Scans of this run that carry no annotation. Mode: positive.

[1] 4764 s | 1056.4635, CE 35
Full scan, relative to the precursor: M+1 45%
343.3934 52, 404.3130 135, 473.2211 101, 513.8091 48, 599.4641 194, 617.3368 148, 633.6405 56, 635.3107 188, 746.4367 240, 763.8161 118, 764.4297 386, 872.8300 52, 873.5393 83, 891.5753 257, 908.9139 105, 909.5726 222, 927.2936 154, 994.5742 111, 1019.8955 63, 1020.7059 151, 1037.9938 297, 1038.6605 1000

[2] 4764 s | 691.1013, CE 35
280.8861 78, 490.1459 96, 518.3875 131, 529.5104 94, 549.4063 98, 566.6695 67, 603.8235 141, 608.5905 122, 618.4742 111, 633.8032 141, 645.7504 122, 646.6401 130, 647.3356 85, 648.1929 69, 654.3522 125, 655.3110 102, 658.4376 69, 659.3561 99, 662.4012 105, 672.4269 1000, 673.5192 307, 674.4664 100

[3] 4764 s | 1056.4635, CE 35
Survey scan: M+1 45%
316.1959 38, 343.2015 78, 404.1682 75, 473.3658 63, 491.1807 42, 542.3770 39, 599.4026 108, 617.3328 166, 635.2101 62, 746.3649 216, 747.4504 47, 764.2993 213, 765.4082 81, 873.6312 48, 891.6604 111, 909.4462 222, 910.5348 46, 927.4487 102, 994.5878 55, 1020.4622 141, 1038.4275 1000, 1039.5917 235

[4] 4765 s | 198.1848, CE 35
66.9893 151, 69.0139 574, 72.0604 236, 79.0345 179, 80.9119 510, 83.0685 1000, 85.0601 151, 86.0753 272, 92.9435 549, 95.0396 494, 96.8713 909, 100.0317 368, 107.0561 602, 109.0572 163, 111.0295 413, 114.1145 330, 121.0293 606, 125.1221 215, 128.1493 289, 156.1772 201, 163.1104 178, 180.0624 361

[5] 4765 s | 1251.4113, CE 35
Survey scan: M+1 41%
807.2844 260, 845.2129 458, 904.6718 1000, 1111.3887 604, 1196.5558 260, 1232.4185 744, 1233.1256 634

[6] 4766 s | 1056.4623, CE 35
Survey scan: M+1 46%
343.2432 59, 401.2263 54, 404.3923 133, 472.2858 47, 473.3072 49, 599.3377 120, 600.4276 55, 617.3083 217, 635.3210 102, 746.3999 206, 764.4438 321, 765.4072 56, 873.6698 61, 891.4497 116, 909.4519 269, 910.6263 44, 927.3070 122, 994.4993 73, 1020.4702 177, 1021.5076 59, 1038.5273 1000, 1039.5842 186

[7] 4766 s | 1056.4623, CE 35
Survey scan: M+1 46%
343.3042 61, 404.1857 72, 473.4128 41, 599.3737 43, 600.3384 67, 617.4046 91, 618.4742 111, 636.2882 68, 746.6249 75, 747.5392 96, 764.5443 127, 765.3412 203, 874.4202 53, 892.5143 133, 909.6432 41, 910.5125 195, 911.5902 44, 928.1481 67, 928.8488 42, 1021.4126 179, 1039.4906 1000, 1040.5835 193

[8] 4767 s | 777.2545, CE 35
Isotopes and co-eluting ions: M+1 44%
337.1876 85, 415.1955 125, 430.1729 84, 436.7778 121, 441.2707 168, 501.4088 238, 527.3063 86, 534.2708 232, 535.3723 90, 537.0106 179, 567.2505 267, 587.8132 101, 611.4402 115, 617.9773 114, 639.3781 160, 674.4407 80, 730.6738 120, 741.6481 250, 742.5368 148, 758.4211 1000, 759.3775 440, 760.2049 95

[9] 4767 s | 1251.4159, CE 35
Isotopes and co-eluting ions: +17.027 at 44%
377.3592 171, 920.6394 196, 1027.3242 752, 1128.8538 131, 1131.7078 292, 1179.9716 322, 1200.8135 302, 1206.6342 171, 1209.4713 442, 1233.0205 1000, 1237.7605 193

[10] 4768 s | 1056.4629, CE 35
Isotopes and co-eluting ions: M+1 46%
343.0744 65, 404.2758 67, 405.3677 42, 599.4172 50, 600.3701 89, 617.3383 81, 618.3329 102, 635.3573 42, 636.3179 47, 746.4047 86, 747.5015 168, 764.4705 133, 765.4911 226, 874.6040 38, 892.4600 96, 910.5269 197, 928.2155 100, 995.6357 46, 1021.4841 143, 1022.4966 47, 1039.5032 1000, 1040.5359 151

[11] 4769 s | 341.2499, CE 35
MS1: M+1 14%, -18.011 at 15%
121.1127 39, 135.0851 39, 149.1230 32, 305.3420 33, 323.2740 1000

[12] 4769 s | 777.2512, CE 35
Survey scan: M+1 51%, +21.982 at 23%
254.1375 101, 413.4824 195, 435.1177 102, 516.7667 104, 523.5056 266, 533.4318 273, 534.3120 167, 547.5723 104, 573.4814 99, 610.7545 293, 638.6808 146, 649.6783 98, 657.5490 102, 689.7902 116, 693.2160 122, 714.6037 98, 727.4111 112, 731.0845 132, 732.4596 228, 740.9205 394, 758.5004 565, 759.4913 1000

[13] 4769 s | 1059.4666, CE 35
343.2199 74, 404.3550 54, 599.3809 65, 600.4934 88, 601.4952 52, 617.3026 52, 618.4050 87, 619.4506 94, 635.3937 40, 637.1881 52, 747.3888 69, 748.4095 104, 765.2902 127, 766.4738 167, 875.5099 56, 893.5592 65, 911.5165 206, 929.3844 107, 996.5386 72, 1022.4669 196, 1040.4923 1000, 1041.5948 167

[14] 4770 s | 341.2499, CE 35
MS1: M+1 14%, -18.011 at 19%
121.0841 38, 135.0941 35, 247.2673 59, 305.2271 33, 323.2688 1000

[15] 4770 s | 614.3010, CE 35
365.2711 141, 395.3558 203, 397.4344 342, 413.6637 159, 418.8015 127, 424.3395 275, 445.1692 196, 449.3830 128, 455.2883 285, 475.2941 173, 492.8693 129, 533.5579 123, 540.4421 171, 546.0167 182, 553.2238 565, 555.5867 171, 577.4135 366, 581.8018 202, 583.2381 272, 595.4528 886, 596.5307 1000, 604.6035 285

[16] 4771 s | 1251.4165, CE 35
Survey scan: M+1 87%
441.3319 499, 527.4446 303, 921.8002 499, 940.1392 276, 971.3041 604, 1035.2574 319, 1116.1204 560, 1205.9270 294, 1208.1041 726, 1216.0743 1000, 1233.6631 415

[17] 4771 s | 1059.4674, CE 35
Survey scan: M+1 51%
404.3303 48, 405.3148 56, 474.4024 42, 599.3047 48, 600.3871 54, 601.4010 58, 617.2370 64, 618.3116 64, 619.4060 84, 637.3625 48, 746.4443 66, 747.5265 93, 748.4933 94, 764.3594 58, 765.4455 125, 766.4979 168, 893.5042 122, 911.5320 211, 929.3983 102, 1022.5778 172, 1040.4869 1000, 1041.4888 138

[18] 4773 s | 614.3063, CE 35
255.2704 130, 314.8599 154, 377.1987 200, 395.0443 448, 395.8315 231, 396.7616 127, 436.7443 123, 452.4852 184, 525.4063 284, 549.6309 194, 553.3864 262, 554.3710 119, 561.6155 303, 566.3155 109, 569.9434 122, 579.3960 132, 580.7523 203, 583.4000 221, 586.2751 148, 591.3159 114, 595.3286 675, 596.3467 1000

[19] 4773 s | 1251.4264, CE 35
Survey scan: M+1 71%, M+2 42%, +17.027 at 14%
463.3947 184, 557.8190 234, 719.4528 468, 831.2651 444, 940.8361 272, 951.4410 320, 1050.4897 335, 1080.5312 246, 1112.4418 876, 1122.7839 233, 1128.2162 393, 1132.6166 147, 1133.9512 332, 1135.2002 295, 1147.4048 324, 1149.7095 762, 1191.9022 453, 1218.9611 392, 1233.7206 1000, 1234.7534 320, 1238.0854 533, 1249.3231 250

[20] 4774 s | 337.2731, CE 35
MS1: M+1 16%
104.9757 127, 107.0399 154, 109.0788 169, 119.0819 157, 121.0254 271, 133.1597 104, 135.0485 356, 137.1166 103, 145.1425 178, 147.1335 145, 149.0756 172, 161.1302 171, 175.1489 139, 177.1250 158, 189.1161 151, 235.2220 110, 245.2208 113, 249.1336 102, 263.2234 148, 279.2162 128, 319.2403 1000, 320.3442 356

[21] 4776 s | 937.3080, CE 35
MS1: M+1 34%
393.3140 303, 418.4720 344, 483.4839 365, 507.8162 566, 660.0357 279, 744.2451 652, 758.2574 300, 783.9562 353, 788.2537 377, 789.6052 357, 799.3292 993, 807.6276 267, 838.2576 307, 849.5227 544, 863.2350 417, 871.7745 461, 876.5282 285, 885.3498 302, 891.0790 274, 901.5202 335, 918.3010 1000, 919.5600 996

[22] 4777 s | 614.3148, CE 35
193.0687 159, 311.2562 221, 360.3145 112, 367.3788 279, 399.2803 233, 404.0029 115, 423.2806 119, 469.5084 129, 485.2164 248, 509.2623 137, 550.0823 188, 553.3900 522, 569.8658 130, 573.0228 149, 578.5521 407, 582.4169 234, 583.2964 154, 585.1143 169, 595.6188 633, 596.3571 1000, 597.3513 193, 600.5112 163

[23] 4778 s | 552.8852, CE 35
179.0310 94, 327.1716 85, 379.2375 69, 390.2967 90, 404.3479 266, 405.3889 1000, 406.4721 114, 423.1568 406, 423.8576 117, 435.3196 70, 449.8177 95, 477.1876 201, 478.2542 79, 481.2819 72, 493.5670 72, 495.1393 89, 496.7834 113, 516.2473 369, 521.8276 66, 525.4946 94, 534.4476 453, 535.3734 366

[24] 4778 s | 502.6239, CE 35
265.1273 183, 314.0781 159, 323.3268 203, 334.1219 274, 361.2459 226, 364.3287 265, 365.4330 232, 408.9362 234, 412.2324 290, 431.1113 236, 437.9482 208, 441.3053 1000, 457.4360 144, 459.2548 235, 460.3173 162, 466.1269 328, 471.3865 238, 478.3497 214, 484.2065 544, 485.2066 656, 487.4283 148, 493.5559 289

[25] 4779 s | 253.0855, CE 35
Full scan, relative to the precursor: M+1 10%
94.9791 33, 102.8882 35, 129.0106 67, 136.9890 39, 151.0299 1000, 169.1409 67, 175.1069 77, 179.0067 48, 193.0421 41, 193.9958 53, 195.0989 86, 196.9794 119, 207.1152 66, 210.2037 39, 211.1143 48, 212.0663 97, 217.1105 164, 224.2863 93, 225.2093 235, 235.2871 360, 236.2373 42, 238.1474 189

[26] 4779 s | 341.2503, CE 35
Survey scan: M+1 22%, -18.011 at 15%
307.2979 41, 325.3046 1000

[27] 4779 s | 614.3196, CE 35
311.1941 410, 351.2473 192, 367.2582 191, 369.4079 188, 377.0223 198, 440.9619 208, 460.2072 224, 467.5535 272, 508.3565 310, 509.4835 240, 512.2689 196, 534.3306 188, 547.7894 253, 553.2654 340, 554.7286 181, 567.4717 258, 568.2385 178, 594.8599 256, 595.9483 1000, 596.5713 297, 600.4526 183, 605.5781 526

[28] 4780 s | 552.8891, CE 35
341.0134 49, 364.3743 45, 376.2015 47, 398.9572 74, 404.4360 242, 405.2537 1000, 406.2657 94, 423.0146 254, 448.1549 43, 468.0412 68, 475.3422 63, 477.3840 73, 479.3801 96, 488.5193 46, 493.3138 160, 496.3193 76, 506.5316 43, 507.3790 76, 520.4025 55, 521.1839 64, 534.4179 358, 535.4308 310

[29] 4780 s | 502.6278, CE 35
244.0361 195, 345.3254 150, 363.6743 279, 369.2208 130, 383.0284 155, 415.0703 140, 428.0858 124, 440.4701 197, 441.3994 638, 442.5367 226, 445.4489 271, 446.2010 119, 458.4436 153, 459.3470 483, 470.3349 168, 473.4932 115, 474.2218 154, 477.6646 127, 478.6583 146, 484.5877 1000, 485.3861 365, 493.1621 126

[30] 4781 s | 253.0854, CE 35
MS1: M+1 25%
95.0993 36, 128.9560 90, 151.0107 1000, 152.0481 109, 169.1524 34, 174.9734 58, 177.0912 44, 179.1526 66, 185.1344 39, 192.8733 54, 195.0854 111, 197.1492 98, 205.1347 49, 207.0665 83, 210.1422 35, 211.0760 40, 217.2262 105, 222.7644 35, 224.2344 52, 225.2242 256, 235.2547 406, 238.2149 156

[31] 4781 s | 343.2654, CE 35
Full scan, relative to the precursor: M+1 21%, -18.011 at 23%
307.2882 31, 325.2343 1000

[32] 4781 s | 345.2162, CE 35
256.2242 36, 262.2555 44, 268.2290 70, 282.2986 50, 283.3038 44, 286.3022 571, 299.2220 497, 300.1961 606, 302.2293 69, 303.2984 115, 309.2595 41, 310.3559 81, 317.2711 112, 326.3143 327, 327.2572 341, 328.2537 1000

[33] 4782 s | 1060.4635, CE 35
343.2044 43, 600.4522 72, 601.3660 44, 602.3969 47, 618.3892 79, 620.4983 64, 636.2511 36, 747.4031 61, 748.5491 78, 765.2526 73, 766.3658 88, 767.3845 114, 876.4949 67, 893.4713 36, 894.5100 73, 911.7905 46, 912.5317 167, 930.3900 65, 997.6707 60, 1023.4183 180, 1041.4675 1000, 1042.5778 108

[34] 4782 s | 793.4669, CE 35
353.3351 39, 387.2559 31, 397.2447 34, 516.3957 39, 533.3672 558, 549.4534 41, 550.3888 70, 551.4792 261, 731.4554 32, 761.6296 1000, 774.8454 49, 775.6162 128

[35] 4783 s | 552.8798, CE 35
339.3953 77, 377.1527 65, 385.4543 88, 390.2346 144, 403.1597 144, 404.6586 282, 405.4197 1000, 406.4149 116, 423.2872 123, 424.2417 65, 425.2353 66, 477.3259 141, 493.3920 79, 516.3945 102, 518.4455 93, 520.5817 120, 523.8775 69, 526.8808 64, 532.7562 76, 534.3674 392, 535.4155 383, 536.5974 96

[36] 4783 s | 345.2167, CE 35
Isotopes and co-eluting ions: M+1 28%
191.0762 47, 205.2359 37, 216.2388 78, 256.1886 51, 258.2195 122, 262.2808 49, 268.2802 90, 282.2126 53, 283.2202 36, 284.3300 31, 286.2208 627, 299.2923 510, 300.2008 560, 301.3174 55, 302.3198 76, 303.3151 76, 309.2969 65, 310.2518 115, 317.2540 129, 326.3168 292, 328.2418 1000

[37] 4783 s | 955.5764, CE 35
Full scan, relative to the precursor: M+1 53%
337.3824 147, 460.3546 143, 461.2426 94, 478.3763 988, 479.3735 1000, 530.2241 38, 573.4414 33, 699.6064 66, 876.6454 48, 894.7967 39, 921.8832 80, 938.5566 123, 939.6032 64

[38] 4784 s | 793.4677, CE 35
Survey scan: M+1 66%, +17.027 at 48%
336.2539 41, 353.0693 45, 516.1580 45, 533.4424 493, 549.3754 45, 550.6865 126, 551.4619 278, 623.2639 43, 749.8780 37, 761.5640 1000, 775.4888 144

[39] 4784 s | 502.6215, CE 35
196.8818 206, 227.1295 131, 277.7985 150, 356.3126 139, 372.3004 237, 376.3040 287, 390.2577 282, 412.3103 209, 432.4627 171, 437.4468 176, 440.5242 290, 443.2771 134, 447.2238 204, 458.1924 355, 459.3142 1000, 460.6790 153, 467.3443 252, 469.8355 153, 470.5104 195, 484.1851 928, 485.3928 750, 493.9547 416

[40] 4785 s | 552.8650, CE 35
314.1585 55, 331.1832 50, 382.6929 44, 390.3303 49, 403.3637 125, 404.3089 100, 405.3647 1000, 406.4154 48, 421.4011 69, 423.1791 69, 437.2983 44, 440.6674 44, 450.8739 70, 469.7778 43, 477.3459 65, 491.3782 48, 492.2023 44, 495.2505 59, 516.3367 77, 520.6382 45, 534.5005 427, 535.4199 322

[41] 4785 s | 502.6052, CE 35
213.1905 191, 260.1908 153, 340.2717 192, 360.7960 192, 364.0888 542, 404.2383 169, 405.1385 167, 411.1162 246, 426.6635 156, 438.2072 288, 441.3054 485, 443.5406 227, 447.7657 165, 456.6672 219, 458.3665 189, 459.3157 454, 466.8914 225, 470.4340 194, 471.7083 150, 484.2847 928, 485.5368 1000, 492.7988 155

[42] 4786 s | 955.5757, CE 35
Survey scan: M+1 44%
337.3474 170, 338.3027 253, 459.9698 165, 460.9155 122, 478.2708 1000, 479.4020 932, 527.3887 33, 625.2299 53, 648.4783 54, 730.4852 34, 751.4367 37, 786.0311 35, 827.4496 70, 835.8154 60, 889.8254 58, 921.3973 34, 938.7983 69, 939.9368 130

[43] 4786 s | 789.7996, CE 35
325.3214 331, 473.1280 346, 481.5559 342, 499.2382 388, 513.4392 344, 517.3491 566, 547.5389 812, 579.4232 426, 586.3227 435, 597.3412 345, 615.7280 325, 660.7157 355, 661.3519 340, 711.7699 471, 724.9208 484, 727.4385 380, 737.1442 351, 743.6617 352, 745.8066 609, 757.5905 401, 771.6921 1000, 772.6614 915

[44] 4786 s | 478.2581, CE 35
263.2961 45, 337.3010 774, 417.1763 49, 460.2574 1000

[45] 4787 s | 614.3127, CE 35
321.7233 134, 373.1331 152, 454.0300 163, 454.9321 136, 483.4799 244, 499.4638 271, 516.8105 150, 519.1428 234, 524.0678 166, 539.5461 148, 553.4349 268, 560.5814 179, 567.9338 255, 572.6740 151, 576.8480 210, 578.6179 130, 581.5307 186, 592.0780 184, 595.3839 1000, 596.2697 663, 597.1312 206, 605.0701 311

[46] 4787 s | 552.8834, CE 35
341.2407 130, 376.3041 123, 403.3826 320, 404.4760 512, 405.4645 1000, 406.4417 260, 421.3026 120, 422.7056 137, 423.4279 334, 435.5358 155, 441.4055 104, 464.5695 161, 465.3943 182, 487.9200 162, 492.5975 107, 495.6569 164, 509.6000 107, 517.9475 128, 525.5803 133, 529.3845 98, 534.3716 582, 535.3516 623

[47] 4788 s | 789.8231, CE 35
364.6887 137, 465.4926 196, 523.4471 129, 527.3626 134, 533.2173 129, 559.3766 131, 563.9728 175, 615.4521 170, 655.5479 152, 658.9869 196, 659.6354 153, 673.5844 172, 721.9523 277, 725.5038 196, 726.7681 128, 727.8234 135, 743.5023 141, 744.6113 240, 745.6685 570, 746.6237 167, 753.3375 131, 771.3889 1000

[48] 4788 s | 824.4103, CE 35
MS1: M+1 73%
274.2446 54, 513.3961 33, 536.5150 34, 557.5084 33, 566.4839 44, 591.6495 108, 604.4556 39, 677.3629 135, 678.3444 37, 683.5702 34, 731.5035 34, 767.5355 36, 780.7397 39, 788.5390 124, 794.0170 49, 802.9008 46, 805.6072 160, 806.4600 1000

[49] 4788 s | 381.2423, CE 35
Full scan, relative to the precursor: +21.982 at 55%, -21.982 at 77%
171.0195 128, 307.1779 41, 321.3525 36, 323.1947 67, 363.2755 1000

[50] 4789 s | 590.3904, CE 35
410.4803 145, 413.2704 38, 428.4798 1000, 516.9645 49, 529.5451 33, 531.4178 51, 543.6715 50, 571.5919 113, 572.4100 157, 573.1271 39

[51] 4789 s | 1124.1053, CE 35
465.3149 274, 545.0754 625, 555.2819 540, 605.7145 390, 662.6146 398, 759.2422 450, 779.1785 368, 780.1613 706, 802.3741 282, 819.8284 563, 879.0994 1000, 890.0829 330, 891.2562 497, 948.7812 291, 953.1211 282, 969.1016 589, 976.6144 283, 979.4358 656, 991.1636 722, 1087.6575 291, 1105.5786 366, 1106.6304 796

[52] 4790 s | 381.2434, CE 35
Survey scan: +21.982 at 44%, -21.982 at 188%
171.1029 129, 250.8737 32, 293.2635 50, 321.2686 42, 323.2408 52, 335.3504 56, 337.3331 44, 363.2990 1000

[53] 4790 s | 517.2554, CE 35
259.2862 64, 298.3404 77, 336.1358 65, 343.3502 114, 354.4240 144, 364.3184 160, 371.3201 1000, 372.2009 64, 381.4384 297, 399.4202 191, 434.2740 60, 455.2339 142, 456.3740 91, 461.5563 57, 471.2925 81, 472.4515 100, 473.4395 167, 474.2386 54, 482.4164 58, 489.5655 57, 499.2406 972, 500.3567 625

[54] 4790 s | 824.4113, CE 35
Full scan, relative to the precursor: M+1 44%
262.2687 50, 274.2827 97, 310.3506 82, 314.2052 59, 421.4819 114, 567.3676 45, 591.7802 141, 606.4948 60, 647.4462 78, 659.4654 62, 667.6656 65, 677.4825 282, 694.5861 90, 721.8039 56, 731.6130 103, 777.5197 88, 778.7735 45, 788.3538 227, 792.5160 102, 805.8124 375, 806.5878 1000, 808.8624 89

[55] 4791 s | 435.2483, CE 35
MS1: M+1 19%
156.1176 54, 239.1405 49, 241.1638 33, 267.1145 40, 289.1974 44, 306.2390 126, 358.3667 45, 386.2997 138, 390.3294 54, 399.3633 66, 400.3821 41, 403.3866 1000, 417.2967 277, 418.2467 52

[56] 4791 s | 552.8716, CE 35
318.8130 52, 377.2109 49, 381.0428 70, 383.3646 57, 390.2988 122, 403.6865 77, 405.2753 1000, 406.2842 59, 418.3223 50, 423.3039 147, 463.5088 51, 477.3328 86, 479.3030 98, 495.3588 170, 496.7968 55, 507.5029 58, 508.5513 56, 516.2336 172, 521.4913 79, 523.4564 74, 534.3332 465, 535.4830 232

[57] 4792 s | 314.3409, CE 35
184.0568 170, 198.0547 119, 204.0872 246, 248.0134 191, 254.0885 117, 261.0127 177, 263.1015 186, 269.1889 163, 270.2832 257, 271.1307 206, 272.2525 477, 273.1530 309, 276.0475 265, 278.2011 267, 279.2149 334, 283.1059 130, 286.2365 1000, 294.0047 142, 297.1792 426, 299.2416 241, 300.3470 178, 305.3292 337

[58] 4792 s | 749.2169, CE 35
361.3468 72, 365.2705 60, 371.1854 268, 379.2720 55, 393.2395 356, 555.3246 1000, 619.5268 41, 648.6464 50, 687.6718 36, 705.3365 484, 706.0948 49, 730.5669 83, 731.3788 53, 732.3550 32

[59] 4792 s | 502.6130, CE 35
178.0514 485, 232.1059 337, 283.3315 423, 284.2065 431, 340.0693 316, 351.0859 297, 356.9264 588, 369.2380 308, 428.5204 611, 437.0548 300, 438.3595 636, 441.2744 837, 452.0841 349, 453.2957 412, 456.5193 942, 459.5320 855, 470.1897 710, 471.7059 503, 474.2563 402, 475.5362 362, 479.1725 429, 485.4599 1000

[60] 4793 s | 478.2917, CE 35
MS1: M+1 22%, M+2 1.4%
263.2228 50, 337.3317 770, 417.1558 51, 460.2819 1000

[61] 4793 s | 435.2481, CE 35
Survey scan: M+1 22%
156.0883 42, 239.0866 39, 241.1908 34, 261.2407 32, 267.1941 35, 289.2180 47, 306.3748 145, 340.2087 31, 358.3049 52, 385.2698 35, 386.3077 184, 390.2867 71, 399.3208 61, 400.3328 38, 403.2636 1000, 417.3127 232, 418.3123 49

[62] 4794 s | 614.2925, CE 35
265.1285 112, 351.2649 126, 361.0157 93, 381.3097 153, 395.4847 92, 407.3972 100, 423.3743 113, 443.4796 182, 477.0348 106, 484.3419 235, 516.0794 98, 543.5375 107, 553.5351 132, 569.4272 152, 570.6017 114, 577.0873 153, 578.4255 103, 582.6138 121, 595.5466 1000, 596.5590 639, 597.5964 146, 605.0803 151

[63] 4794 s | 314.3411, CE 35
286.1837 33, 296.3142 1000

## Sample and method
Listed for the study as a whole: Petroselinum crispum, blank sample
Mass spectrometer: LTQ-FT (Thermo Fisher Scientific)
Run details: organism: Petroselinum crispum; treatment: cultivation shelf grown; tissue: root; cultivar: Paramount
Data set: LC-MS analysis of parsley
Accession: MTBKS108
